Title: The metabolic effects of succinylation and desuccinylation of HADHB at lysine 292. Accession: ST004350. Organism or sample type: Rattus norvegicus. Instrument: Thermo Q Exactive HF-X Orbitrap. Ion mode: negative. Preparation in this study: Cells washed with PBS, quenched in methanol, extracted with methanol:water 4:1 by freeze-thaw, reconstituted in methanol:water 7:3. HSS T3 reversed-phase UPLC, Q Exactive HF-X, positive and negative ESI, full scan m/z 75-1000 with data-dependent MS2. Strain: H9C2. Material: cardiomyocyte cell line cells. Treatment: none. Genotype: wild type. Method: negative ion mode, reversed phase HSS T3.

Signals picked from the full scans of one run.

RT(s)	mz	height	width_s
376	194.0815	1.1e7	5
377	247.1327	1.4e7	5
378	395.3105	3.2e7	5
378	455.3321	8.3e6	5
378	211.0351	8.1e6	6
379	87.0440	1.6e7	7
381	211.1329	3.1e8	5
381	167.1434	4.1e7	5
381	489.2127	1.6e7	6
381	251.1279	1.5e7	5
381	761.5789	1.3e7	32
382	239.1286	6.3e7	5
382	195.1381	3.1e7	5
382	154.0625	2.0e7	5
382	526.3171	1.4e7	6
382	436.3367	7.5e6	7
382	227.1639	6.9e6	8
383	160.1409	5.5e8	5
383	524.2986	2.1e7	38
383	599.3167	9.0e6	49
383	464.3131	8.3e6	36
384	157.1220	5.8e8	5
384	473.2183	9.3e7	6
384	818.5955	1.4e7	30
385	293.1751	4.1e7	5
385	299.0263	1.6e7	6
385	571.3248	8.2e6	4
385	498.2633	2.4e7	6
385	522.2842	1.7e7	32
385	449.1737	1.3e7	7
386	311.1856	1.3e7	5
387	89.0234	2.7e7	26
387	544.3064	1.2e7	7
387	249.1488	1.1e7	6
387	285.2064	7.1e6	7
388	291.1242	2.9e8	6
388	313.2368	2.3e7	7
388	87.0438	2.1e7	7
388	371.0639	1.2e7	9
391	278.1877	1.7e7	5
391	450.2634	8.3e6	10
392	302.2335	5.7e7	5
392	552.3284	2.2e7	6
392	478.2937	7.1e6	9
395	395.3106	1.3e8	4
395	791.6245	1.5e7	4
395	792.6306	1.2e7	3
395	394.3044	9.1e6	4
396	455.3322	4.5e7	4
396	431.2853	7.0e6	4
397	524.2742	6.6e7	5
397	235.1341	1.5e7	5
397	277.1804	1.2e7	4
397	286.1838	1.0e7	13
397	500.2754	8.8e7	9
398	436.3373	8.6e8	6
398	873.6763	6.1e7	5
398	874.6885	5.5e7	5
398	472.3146	2.2e7	6
398	536.2631	1.8e7	5
398	499.3332	1.2e7	6
398	537.2658	1.1e7	5
399	602.3443	9.5e6	7
400	171.1380	1.6e8	5
400	435.3312	2.2e7	6
400	313.0789	1.1e8	5
400	314.0774	3.1e7	5
400	91.0207	3.0e7	5
400	297.0469	1.7e7	5
400	315.0741	1.6e7	5
400	93.0002	1.4e7	5
400	548.3638	8.3e6	7
401	134.8935	4.5e7	25
403	485.2813	2.3e7	41
403	84.0081	7.6e6	12
403	526.2938	5.4e7	6
403	255.1598	1.1e7	5
404	106.0397	8.6e6	3
404	524.2968	7.4e6	4
405	619.2861	9.4e6	15
405	367.2115	3.4e7	4
405	584.5312	1.5e7	5
405	585.5407	1.0e7	4
406	271.2281	4.2e7	7
406	583.5293	9.5e6	5
407	309.1529	9.8e6	5
407	388.1533	8.3e6	5
408	452.2761	2.4e7	4
408	319.1545	7.4e7	4
408	554.3471	2.8e7	4
408	524.3003	8.2e6	14
409	295.2279	2.2e7	5
409	480.3094	7.7e6	5
410	277.1798	1.2e8	4
410	215.1644	8.0e6	4
411	221.1533	3.6e8	4
411	257.1313	1.3e7	4
411	248.1658	9.9e6	4
411	84.0081	9.3e6	5
411	283.2645	3.1e8	10
411	269.2111	3.2e7	8
411	106.0397	1.5e7	2
411	223.0274	1.4e7	12
412	187.1665	2.5e8	4
412	185.1541	2.5e7	12
412	89.0234	1.6e7	4
412	307.1901	9.7e6	5
412	186.1593	7.7e6	4
413	233.1534	1.7e8	4
414	478.2939	1.9e7	12
414	580.3594	8.3e6	5
416	373.0438	6.9e7	4
416	311.2945	4.0e7	7
416	199.1691	1.4e7	5
417	295.1216	3.0e7	3
417	89.0234	1.4e7	10
417	330.2639	7.6e6	3
418	436.2846	1.3e8	5
418	134.8934	8.9e7	11
418	106.0397	3.1e7	3
418	473.2806	1.6e7	28
418	343.2067	8.8e6	4
419	116.9276	1.7e8	5
419	265.1477	8.2e7	5
419	311.1668	6.2e7	7
419	297.2422	5.6e7	6
419	158.9379	4.7e7	19
419	306.2208	4.3e7	4
419	748.5263	3.3e7	4
419	722.5129	2.5e7	4
419	297.1513	2.4e7	5
419	309.1730	2.1e7	15
419	117.9275	2.1e7	5
419	750.5421	1.7e7	4
419	438.2973	1.6e7	4
419	747.5157	1.5e7	5
419	746.5076	1.5e7	4
419	773.5283	1.4e7	6
419	84.0085	1.3e7	5
419	420.1404	1.1e7	4
419	774.5449	1.0e7	4
419	114.9331	9.8e6	4
419	319.1942	7.8e6	16
419	333.2200	6.9e6	5
420	300.1990	8.5e6	6
420	106.9796	7.6e6	60
420	745.4996	7.4e6	7
420	146.9958	2.4e7	7
420	483.2732	2.3e7	7
420	370.2786	1.8e7	16
420	235.1690	6.8e6	4
421	462.3002	2.0e7	4
421	84.0081	1.7e7	13
421	353.2006	9.7e6	7
421	433.1413	8.0e6	4
423	165.0397	8.1e7	4
423	149.0088	1.2e7	4
423	283.1366	1.1e7	5
423	199.1691	1.6e8	4
423	106.0397	6.4e7	4
423	83.0241	8.0e6	3
423	166.0393	7.0e6	3
424	295.2279	2.1e7	10
424	293.1776	1.9e7	20
424	253.1263	1.8e7	4
425	249.1488	2.0e7	4
426	250.1439	2.8e8	4
427	277.1644	1.2e8	4
427	337.1854	4.7e7	4
427	313.1419	1.3e7	4
427	301.1648	8.0e6	4
428	327.2534	6.8e6	4
429	106.0397	7.1e7	4
429	299.2578	2.4e7	5
429	325.1847	3.3e7	26
429	83.0241	7.2e6	3
430	379.3135	3.9e7	4
430	380.3188	2.4e7	4
430	439.3365	8.0e6	4
431	299.2023	6.8e6	4
432	572.4825	8.5e6	11
433	297.2421	2.8e7	8
434	519.2492	8.6e6	3
435	215.1981	5.0e7	5
435	213.1857	7.2e6	15
437	250.1438	3.3e7	5
438	301.2178	3.5e7	4
441	437.2892	3.0e7	4
441	413.2466	2.3e7	4
441	314.2150	9.0e6	11
441	277.2163	6.9e6	5
442	239.0590	4.4e7	4
442	223.0274	2.3e7	4
442	165.0397	1.0e7	4
444	327.2312	4.1e7	4
444	271.2279	2.2e7	4
445	229.2139	1.6e8	5
445	339.1986	1.7e7	21
446	227.2006	8.6e7	5
448	438.9681	6.9e6	14
